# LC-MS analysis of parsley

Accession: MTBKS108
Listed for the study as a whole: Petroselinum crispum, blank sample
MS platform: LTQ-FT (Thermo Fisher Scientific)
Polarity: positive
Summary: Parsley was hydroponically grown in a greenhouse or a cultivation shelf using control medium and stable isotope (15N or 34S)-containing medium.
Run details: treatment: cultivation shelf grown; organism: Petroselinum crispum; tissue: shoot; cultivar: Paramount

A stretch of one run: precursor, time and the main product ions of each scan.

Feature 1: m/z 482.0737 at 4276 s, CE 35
above 40% of base peak: 374.148 | 10-40%: 359.222,374.759 | below 10%: 358.132,382.710

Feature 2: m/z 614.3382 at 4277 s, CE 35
above 40% of base peak: 595.478,596.261 | 10-40%: 349.070,350.109,366.751,368.074,386.343,398.151,413.332,440.111,445.417,448.132,490.847,507.077,567.521,569.411,577.875,581.642

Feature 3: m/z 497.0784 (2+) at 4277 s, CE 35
above 40% of base peak: 389.152 | 10-40%: 374.108 | below 10%: 479.313

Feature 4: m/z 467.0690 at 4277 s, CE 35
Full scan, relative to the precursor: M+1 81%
above 40% of base peak: 359.225 | below 10%: 370.411

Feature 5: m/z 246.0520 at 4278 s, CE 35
above 40% of base peak: 232.017 | 10-40%: 231.023 | below 10%: 217.083

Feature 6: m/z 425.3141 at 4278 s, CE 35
above 40% of base peak: 317.107,407.326 | 10-40%: 216.928,246.055,302.161,331.246,365.427,367.159,379.410,381.094,408.339,416.322 | below 10%: 195.028,237.273,247.017,253.065,301.109,339.367

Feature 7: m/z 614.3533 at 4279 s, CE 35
above 40% of base peak: 350.316,367.032,368.218,398.141,572.746,595.414,596.201,596.848 | 10-40%: 349.212,397.252,414.866,467.907,506.429,515.361,533.473,553.401,560.584,577.969

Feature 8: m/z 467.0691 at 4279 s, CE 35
above 40% of base peak: 359.161 | below 10%: 367.725,379.115

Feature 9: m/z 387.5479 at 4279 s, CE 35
above 40% of base peak: 367.089 | 10-40%: 369.274 | below 10%: 191.096,246.092,246.973,278.893,341.249,345.914,375.342,376.281,378.133

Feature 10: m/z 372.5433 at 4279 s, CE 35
above 40% of base peak: 352.056 | below 10%: 326.265,331.005,354.288,355.263,358.073,360.092,360.840

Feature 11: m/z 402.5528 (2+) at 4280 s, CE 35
above 40% of base peak: 382.136 | 10-40%: 217.031,294.226,360.981,384.238,385.341,390.633,392.809 | below 10%: 278.796,279.588,340.482,352.119,356.089,375.161,378.823,386.619,395.590,503.198

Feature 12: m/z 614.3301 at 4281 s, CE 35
above 40% of base peak: 349.143,350.056,367.116,398.183,595.568,596.411 | 10-40%: 368.023,381.380,425.337,482.064,490.298,522.484,540.504,564.210,570.328,586.453,597.975,600.365

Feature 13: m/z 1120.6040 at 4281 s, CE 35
above 40% of base peak: 828.448,957.608,958.505,1006.309,1025.792,1102.117 | 10-40%: 329.306,385.096,552.413,634.482,784.799,794.622,861.425,889.763,893.584,940.356,1046.352,1069.979

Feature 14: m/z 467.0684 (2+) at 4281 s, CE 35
above 40% of base peak: 359.215 | below 10%: 367.801

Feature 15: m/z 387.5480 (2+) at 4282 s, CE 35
above 40% of base peak: 367.028 | 10-40%: 369.156 | below 10%: 191.049,246.130,247.135,278.929,341.259,346.046,357.128,375.420,378.533

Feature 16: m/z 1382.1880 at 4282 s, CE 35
above 40% of base peak: 746.880,1237.262,1366.395 | 10-40%: 1223.300,1364.868

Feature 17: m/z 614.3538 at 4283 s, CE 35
above 40% of base peak: 355.284,367.257,368.184,397.430,450.117,478.560,533.055,556.359,569.622,570.730,595.666,596.490,597.642 | 10-40%: 349.081,398.246,439.232,568.543,582.598

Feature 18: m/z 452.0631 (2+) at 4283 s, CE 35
above 40% of base peak: 344.239 | 10-40%: 352.749 | below 10%: 355.139,364.308

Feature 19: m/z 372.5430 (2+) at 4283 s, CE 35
above 40% of base peak: 352.018 | below 10%: 331.176,354.295,355.164,358.009,360.636

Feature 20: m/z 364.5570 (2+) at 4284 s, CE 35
above 40% of base peak: 344.168 | 10-40%: 352.464 | below 10%: 246.450,247.121,256.086,346.037,347.243,353.211,355.385,356.232

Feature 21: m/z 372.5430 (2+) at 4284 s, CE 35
above 40% of base peak: 352.109 | below 10%: 344.933,354.235,355.178,360.778

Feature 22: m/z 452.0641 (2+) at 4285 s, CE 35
above 40% of base peak: 344.171 | 10-40%: 344.782,352.836 | below 10%: 352.070,354.402,355.393,356.290,364.319

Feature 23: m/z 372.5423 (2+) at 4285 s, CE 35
above 40% of base peak: 352.011 | below 10%: 331.097,354.180,355.211,359.895

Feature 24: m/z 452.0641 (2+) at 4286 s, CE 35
above 40% of base peak: 344.277 | 10-40%: 352.672 | below 10%: 345.216,352.058,353.408,354.782,356.545,364.275

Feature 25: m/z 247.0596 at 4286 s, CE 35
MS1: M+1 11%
above 40% of base peak: 231.989 | below 10%: 216.941

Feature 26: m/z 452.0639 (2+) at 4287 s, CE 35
above 40% of base peak: 344.248 | 10-40%: 352.838 | below 10%: 352.174,354.173,355.266,356.231,364.182

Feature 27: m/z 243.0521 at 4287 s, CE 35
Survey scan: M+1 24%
above 40% of base peak: 187.987,215.950,229.921,236.281 | 10-40%: 173.057,214.050,217.088,228.036,237.126,238.765 | below 10%: 174.051,188.998,203.008,218.066,226.147

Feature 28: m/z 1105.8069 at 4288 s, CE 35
above 40% of base peak: 1087.023,1087.634,1092.879 | 10-40%: 582.349,736.391,769.339,791.465,901.019,943.416,947.225,986.016,991.588,1026.668,1051.971,1059.970,1067.841,1078.676,1089.886

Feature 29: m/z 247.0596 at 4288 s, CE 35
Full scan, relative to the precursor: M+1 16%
above 40% of base peak: 231.994 | below 10%: 217.045

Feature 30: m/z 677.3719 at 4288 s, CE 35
above 40% of base peak: 658.321,659.332 | 10-40%: 246.108,271.254,277.138,379.265,511.276,544.500,565.779,587.880,607.489,617.303,632.985,633.690,638.623,644.731,645.400,653.982

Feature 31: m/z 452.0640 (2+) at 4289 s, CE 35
above 40% of base peak: 344.255 | 10-40%: 352.844 | below 10%: 345.154,354.073,364.488

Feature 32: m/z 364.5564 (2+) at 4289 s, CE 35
above 40% of base peak: 344.115 | 10-40%: 352.574 | below 10%: 318.248,346.276,347.102,354.046,354.955,355.586

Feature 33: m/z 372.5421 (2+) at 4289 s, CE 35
above 40% of base peak: 352.105 | 10-40%: 354.299,355.205 | below 10%: 202.074,207.147,216.055,217.045,264.211,265.174,281.755,312.171,313.125,332.014,337.166,358.173,360.541,363.248,528.989

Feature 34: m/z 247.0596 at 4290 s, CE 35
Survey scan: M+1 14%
above 40% of base peak: 231.992 | below 10%: 217.024

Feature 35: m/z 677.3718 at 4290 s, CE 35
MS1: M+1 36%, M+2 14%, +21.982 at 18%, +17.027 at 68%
above 40% of base peak: 423.910,460.836,592.974,659.165 | 10-40%: 247.134,304.202,348.765,367.108,447.335,515.371,520.617,589.531,597.132,630.762,631.756,641.311,646.607,665.118

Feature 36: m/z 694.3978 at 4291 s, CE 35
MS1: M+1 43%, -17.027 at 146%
above 40% of base peak: 330.072,385.388,453.257,506.330,521.443,676.405,684.866 | 10-40%: 247.264,454.161,468.312,497.351,522.297,550.630,565.192,620.958,647.443,658.272,662.538

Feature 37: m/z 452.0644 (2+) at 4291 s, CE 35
above 40% of base peak: 344.250 | 10-40%: 352.834 | below 10%: 345.176,354.228,354.906,364.362

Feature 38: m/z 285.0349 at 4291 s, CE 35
above 40% of base peak: 272.811 | 10-40%: 267.192 | below 10%: 122.907,183.216,197.169,225.166,239.179,241.190,243.875,252.956,254.919,257.025,258.139,261.855,266.297

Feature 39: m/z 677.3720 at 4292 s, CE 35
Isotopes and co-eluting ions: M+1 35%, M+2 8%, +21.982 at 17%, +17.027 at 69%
above 40% of base peak: 641.620,658.504,659.615 | 10-40%: 358.161,367.390,368.834,455.162,461.258,498.225,531.650,537.300,563.755,585.294,596.727,630.714,632.992,645.128,649.393

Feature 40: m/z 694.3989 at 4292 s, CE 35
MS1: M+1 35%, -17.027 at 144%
above 40% of base peak: 521.369,585.743,650.320,675.634,676.572,685.968 | 10-40%: 353.360,381.218,395.474,453.371,481.193,522.339,535.347,561.779,590.223,635.337,648.531,671.016

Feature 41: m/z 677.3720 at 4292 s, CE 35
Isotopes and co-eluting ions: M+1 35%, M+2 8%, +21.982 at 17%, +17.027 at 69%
above 40% of base peak: 631.887,660.203 | 10-40%: 367.224,369.230,436.902,452.528,461.695,467.176,469.420,501.684,505.510,537.518,574.712,577.932,597.412,620.297,624.877,642.340

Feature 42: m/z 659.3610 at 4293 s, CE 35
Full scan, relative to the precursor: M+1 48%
above 40% of base peak: 335.346,369.341,443.338,461.355,479.296 | 10-40%: 243.219,261.286,315.279,323.324,327.295,333.230,351.336,377.202,387.154,419.385,425.321,497.435,641.265

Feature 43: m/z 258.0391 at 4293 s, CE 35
above 40% of base peak: 217.113,240.289 | 10-40%: 187.023,199.047,212.238,214.097,229.095,230.074,237.154,238.149,250.914 | below 10%: 76.921,162.012,199.918,221.134,234.981,241.115,248.216

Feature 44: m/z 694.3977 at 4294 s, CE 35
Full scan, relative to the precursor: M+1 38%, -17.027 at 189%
above 40% of base peak: 353.231,585.728,676.193 | 10-40%: 330.003,335.354,400.176,453.352,454.529,481.350,495.728,497.315,508.386,513.337,514.842,521.385,650.585,659.328,675.443

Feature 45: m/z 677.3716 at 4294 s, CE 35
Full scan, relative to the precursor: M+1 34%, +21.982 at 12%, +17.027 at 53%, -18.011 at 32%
above 40% of base peak: 462.154,634.765,659.785,660.501,669.145 | 10-40%: 245.861,358.210,515.812,517.628,526.287,596.773,603.187,631.923,641.449,646.160,648.148,658.163,669.871

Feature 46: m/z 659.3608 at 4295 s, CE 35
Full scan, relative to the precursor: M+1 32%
above 40% of base peak: 335.372,443.305,461.409,479.411 | 10-40%: 261.237,303.149,315.119,341.376,351.271,369.382,377.365,387.336,389.202,405.375,419.287,425.273,497.343,641.358

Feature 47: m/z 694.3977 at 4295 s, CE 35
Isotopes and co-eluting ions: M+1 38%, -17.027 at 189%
above 40% of base peak: 479.212,677.249 | 10-40%: 330.855,355.204,367.349,371.388,401.829,427.428,431.516,513.172,522.543,537.582,563.604,581.531,636.844,659.423,667.246 | below 10%: 628.326

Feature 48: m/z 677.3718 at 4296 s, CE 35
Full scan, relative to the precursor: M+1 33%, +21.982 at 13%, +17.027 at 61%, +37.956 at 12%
above 40% of base peak: 385.276,457.115,492.540,548.520,552.399,556.801,581.470,606.123,641.916,659.361,660.295,660.951 | 10-40%: 358.832,463.211,564.223,587.915,592.381,650.497

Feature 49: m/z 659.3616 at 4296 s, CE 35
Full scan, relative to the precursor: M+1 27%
above 40% of base peak: 335.382,369.283,443.378,461.377,479.417 | 10-40%: 261.259,303.305,333.345,341.416,345.288,351.294,353.320,377.392,387.364,419.404,425.287,497.396,641.398

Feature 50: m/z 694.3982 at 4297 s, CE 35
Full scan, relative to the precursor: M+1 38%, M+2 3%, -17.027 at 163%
above 40% of base peak: 479.154,676.906,677.700 | 10-40%: 330.074,331.144,347.112,357.106,386.160,427.042,481.304,492.997,523.376,595.117,607.343,613.791,651.268 | below 10%: 397.409,453.259

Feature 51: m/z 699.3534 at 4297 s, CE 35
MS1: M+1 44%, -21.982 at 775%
above 40% of base peak: 537.431 | below 10%: 347.252,365.182,421.229,538.435

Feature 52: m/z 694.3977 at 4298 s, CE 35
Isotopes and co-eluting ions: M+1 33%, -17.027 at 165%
above 40% of base peak: 479.085,563.561,677.597 | 10-40%: 315.331,353.323,413.233,415.412,473.338,496.970,518.452,522.782,523.434,547.051,581.180,621.684,651.115,663.253,685.941

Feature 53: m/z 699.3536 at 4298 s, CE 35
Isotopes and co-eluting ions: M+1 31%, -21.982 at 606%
above 40% of base peak: 537.433 | below 10%: 347.263,365.161,421.244,538.532

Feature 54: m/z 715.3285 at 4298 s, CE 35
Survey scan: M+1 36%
above 40% of base peak: 321.159,455.195,671.228,696.435,697.445,698.787 | 10-40%: 293.237,334.247,437.077,441.252,499.278,513.444,539.418,571.253,583.621,641.863,654.478,655.415

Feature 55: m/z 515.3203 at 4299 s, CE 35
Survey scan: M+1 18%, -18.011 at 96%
above 40% of base peak: 389.061,497.298 | 10-40%: 217.077,350.663,353.141,405.379,407.024,419.365,454.387,479.331 | below 10%: 359.353,369.913,434.458,440.287,455.523,471.215,474.102,501.438

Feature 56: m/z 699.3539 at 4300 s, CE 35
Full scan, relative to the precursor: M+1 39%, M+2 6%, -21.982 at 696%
above 40% of base peak: 537.435 | 10-40%: 538.455 | below 10%: 347.172,365.240,421.210

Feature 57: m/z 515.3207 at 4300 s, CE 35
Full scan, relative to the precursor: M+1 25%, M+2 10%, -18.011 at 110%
above 40% of base peak: 497.295 | 10-40%: 353.273,358.245,443.400,479.262 | below 10%: 249.230,261.272,271.155,299.155,358.927,389.194,392.238,394.983,405.287,466.369,471.015,472.348,485.422

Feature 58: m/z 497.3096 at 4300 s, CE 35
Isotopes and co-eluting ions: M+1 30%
above 40% of base peak: 335.342,479.313 | 10-40%: 243.250,261.275,333.339,351.356,369.351,388.471,443.447,461.340 | below 10%: 183.122,303.279,315.307,317.271,327.316,387.360,389.265,405.359

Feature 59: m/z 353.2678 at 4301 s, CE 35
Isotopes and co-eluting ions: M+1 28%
above 40% of base peak: 261.208,335.250 | 10-40%: 243.181 | below 10%: 123.119,135.070,149.082,159.035,161.009,163.120,173.082,177.130,187.156,201.228,253.274,263.212,279.169,317.384,345.223

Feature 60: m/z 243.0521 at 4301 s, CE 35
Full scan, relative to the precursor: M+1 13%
above 40% of base peak: 147.091,161.157,173.094,187.132,215.102,221.772,225.133,236.005 | 10-40%: 121.034,131.135,133.000,135.086,145.093,158.985,201.120,216.091,227.939,229.242

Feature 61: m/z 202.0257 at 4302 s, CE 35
above 40% of base peak: 174.001 | below 10%: 145.928

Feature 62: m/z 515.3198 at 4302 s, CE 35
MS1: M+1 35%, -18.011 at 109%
above 40% of base peak: 497.460 | 10-40%: 258.282,358.743,406.987,472.864,496.713 | below 10%: 239.273,271.256,341.036,351.072,405.082,426.275,431.348,434.484,461.521,471.460,479.515,503.010

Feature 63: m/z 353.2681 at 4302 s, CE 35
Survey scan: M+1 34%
above 40% of base peak: 261.206,335.239 | 10-40%: 243.227 | below 10%: 135.128,137.128,146.966,149.115,159.145,161.077,173.203,177.175,187.194,233.267,245.242,252.778,263.302,279.222,317.286

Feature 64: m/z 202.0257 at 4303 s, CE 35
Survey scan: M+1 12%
above 40% of base peak: 174.010 | below 10%: 145.991

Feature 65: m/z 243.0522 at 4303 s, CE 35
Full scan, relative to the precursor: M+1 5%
above 40% of base peak: 147.103,159.047,161.030,172.971,187.210,215.127,225.197,236.036 | 10-40%: 123.029,131.030,133.103,135.032,145.053,188.174,201.170,216.103,223.168,228.016

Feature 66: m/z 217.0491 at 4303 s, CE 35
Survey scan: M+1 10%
above 40% of base peak: 201.997,203.026 | 10-40%: 173.034,174.075 | below 10%: 190.140

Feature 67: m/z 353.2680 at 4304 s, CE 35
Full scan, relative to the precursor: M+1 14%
above 40% of base peak: 261.196,335.262 | 10-40%: 243.184 | below 10%: 123.079,135.084,137.117,147.022,149.082,159.120,161.059,163.158,173.158,177.129,187.103,245.185,253.098,263.307,279.238

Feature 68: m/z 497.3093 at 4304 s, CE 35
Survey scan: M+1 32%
above 40% of base peak: 335.263,479.358 | 10-40%: 261.226,351.287,369.356,443.360,461.328 | below 10%: 159.053,173.079,243.146,315.243,317.345,323.302,333.318,387.423,389.297,405.296,425.432

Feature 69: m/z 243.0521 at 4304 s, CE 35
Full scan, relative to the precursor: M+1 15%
above 40% of base peak: 147.127,161.073,173.178,187.120,200.995,215.100,225.049 | 10-40%: 121.036,130.973,133.062,144.929,149.162,159.122,202.002,223.107,228.008,230.132,236.053

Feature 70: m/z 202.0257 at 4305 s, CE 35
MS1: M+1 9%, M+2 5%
above 40% of base peak: 173.945 | below 10%: 146.038

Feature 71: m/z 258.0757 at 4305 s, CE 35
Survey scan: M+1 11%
above 40% of base peak: 240.271 | below 10%: 217.109,229.257,230.247,239.149

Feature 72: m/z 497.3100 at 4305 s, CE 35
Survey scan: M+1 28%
above 40% of base peak: 335.374,479.339 | 10-40%: 243.186,261.233,351.293,369.252,387.390,443.398,461.434 | below 10%: 201.092,303.351,315.334,327.281,333.348,341.371,345.264,377.365,405.306

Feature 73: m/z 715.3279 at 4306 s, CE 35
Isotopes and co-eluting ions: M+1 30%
above 40% of base peak: 321.056,455.356,553.487,696.731,697.415 | 10-40%: 293.132,331.278,381.388,390.060,453.876,543.593,623.572,625.230,633.702,634.566,646.814,668.126,673.979

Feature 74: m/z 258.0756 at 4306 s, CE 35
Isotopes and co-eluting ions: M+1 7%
above 40% of base peak: 240.231 | below 10%: 217.064,229.172,237.034,238.138,239.178,245.893
